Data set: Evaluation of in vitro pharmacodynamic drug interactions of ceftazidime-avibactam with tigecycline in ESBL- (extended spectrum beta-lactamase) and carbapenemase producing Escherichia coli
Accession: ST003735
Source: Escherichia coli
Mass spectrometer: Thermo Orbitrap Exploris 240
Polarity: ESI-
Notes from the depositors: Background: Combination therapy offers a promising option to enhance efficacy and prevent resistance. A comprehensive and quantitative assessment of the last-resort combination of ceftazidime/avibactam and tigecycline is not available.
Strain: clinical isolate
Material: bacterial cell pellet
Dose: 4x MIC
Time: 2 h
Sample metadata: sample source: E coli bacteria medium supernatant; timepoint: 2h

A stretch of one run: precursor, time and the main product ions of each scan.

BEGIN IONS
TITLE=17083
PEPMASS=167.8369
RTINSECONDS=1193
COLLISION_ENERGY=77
40.4247 5
43.6001 5
46.8302 4
49.0489 5
132.8680 100
144.4047 5
167.8371 15
END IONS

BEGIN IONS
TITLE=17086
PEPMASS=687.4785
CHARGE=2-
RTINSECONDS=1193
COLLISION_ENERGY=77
152.9964 20
230.9160 7
253.2167 65
254.2201 12
255.2326 100
280.7211 7
281.2489 79
282.2537 11
366.1604 7
391.2230 8
407.0769 7
636.1810 7
END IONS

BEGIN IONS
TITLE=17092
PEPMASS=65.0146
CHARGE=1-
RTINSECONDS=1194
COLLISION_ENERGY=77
64.0068 4
65.0146 100
END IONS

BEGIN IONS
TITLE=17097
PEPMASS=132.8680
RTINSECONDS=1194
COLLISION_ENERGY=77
47.9062 4
54.0815 4
65.0148 8
132.8680 100
END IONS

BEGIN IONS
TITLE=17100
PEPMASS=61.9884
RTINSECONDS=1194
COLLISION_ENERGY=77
45.9935 6
61.9885 100
END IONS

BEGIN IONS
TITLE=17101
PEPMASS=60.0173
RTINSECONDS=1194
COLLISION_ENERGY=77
59.9854 2
60.0173 100
END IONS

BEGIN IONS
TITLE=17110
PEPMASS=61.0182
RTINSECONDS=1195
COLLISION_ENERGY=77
60.9932 2
61.0182 100
END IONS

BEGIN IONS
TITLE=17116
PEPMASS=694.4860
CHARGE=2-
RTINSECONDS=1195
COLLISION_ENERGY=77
144.3113 22
152.9945 20
253.2185 22
255.2333 100
267.2329 76
281.2494 88
652.3682 20
END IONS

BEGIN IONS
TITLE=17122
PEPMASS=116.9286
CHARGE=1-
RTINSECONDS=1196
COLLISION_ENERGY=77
65.0724 1
90.0099 5
99.9259 31
116.9286 100
END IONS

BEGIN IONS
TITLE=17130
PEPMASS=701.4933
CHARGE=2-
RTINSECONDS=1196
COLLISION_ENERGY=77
152.9957 21
240.2560 7
253.2169 22
255.2332 98
256.2359 10
281.2488 100
282.2522 21
283.2589 8
391.2253 9
531.1544 8
804.6271 8
1392.0090 8
END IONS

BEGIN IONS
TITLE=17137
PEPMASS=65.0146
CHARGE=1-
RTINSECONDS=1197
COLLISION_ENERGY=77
64.0069 3
65.0146 100
END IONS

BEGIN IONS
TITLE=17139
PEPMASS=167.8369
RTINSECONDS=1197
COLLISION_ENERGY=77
54.3700 5
72.7125 5
77.8667 4
83.2468 4
84.1664 5
118.2381 5
132.8682 100
157.3398 5
167.8374 14
END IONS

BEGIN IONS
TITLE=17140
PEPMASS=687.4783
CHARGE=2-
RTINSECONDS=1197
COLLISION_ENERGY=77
152.9962 15
253.2175 61
254.2214 16
255.2327 100
256.2367 11
279.4877 8
281.2483 67
282.2510 9
309.2317 9
329.1334 8
378.0420 6
391.2240 7
464.0089 6
486.4411 9
END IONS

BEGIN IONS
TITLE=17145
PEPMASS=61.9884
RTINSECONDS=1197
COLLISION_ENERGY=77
45.9935 6
61.9885 100
END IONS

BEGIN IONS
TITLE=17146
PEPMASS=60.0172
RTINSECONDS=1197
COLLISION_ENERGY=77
59.9854 2
60.0173 100
END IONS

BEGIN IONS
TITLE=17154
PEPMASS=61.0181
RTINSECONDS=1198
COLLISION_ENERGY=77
60.9932 2
61.0182 100
END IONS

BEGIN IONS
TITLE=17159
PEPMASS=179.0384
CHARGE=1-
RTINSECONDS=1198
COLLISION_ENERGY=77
50.0627 89
51.8811 87
68.5671 100
81.1917 86
END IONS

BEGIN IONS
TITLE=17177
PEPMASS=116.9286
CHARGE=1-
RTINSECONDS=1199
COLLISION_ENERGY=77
54.9102 1
90.0098 4
99.9259 38
116.9287 100
END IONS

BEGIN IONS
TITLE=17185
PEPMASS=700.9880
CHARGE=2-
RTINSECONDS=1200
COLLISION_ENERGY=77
152.9964 22
200.4322 5
244.7180 5
253.2164 44
255.2328 55
267.2316 10
281.2486 100
281.2844 10
282.2514 10
1051.2064 5
1217.5167 6
END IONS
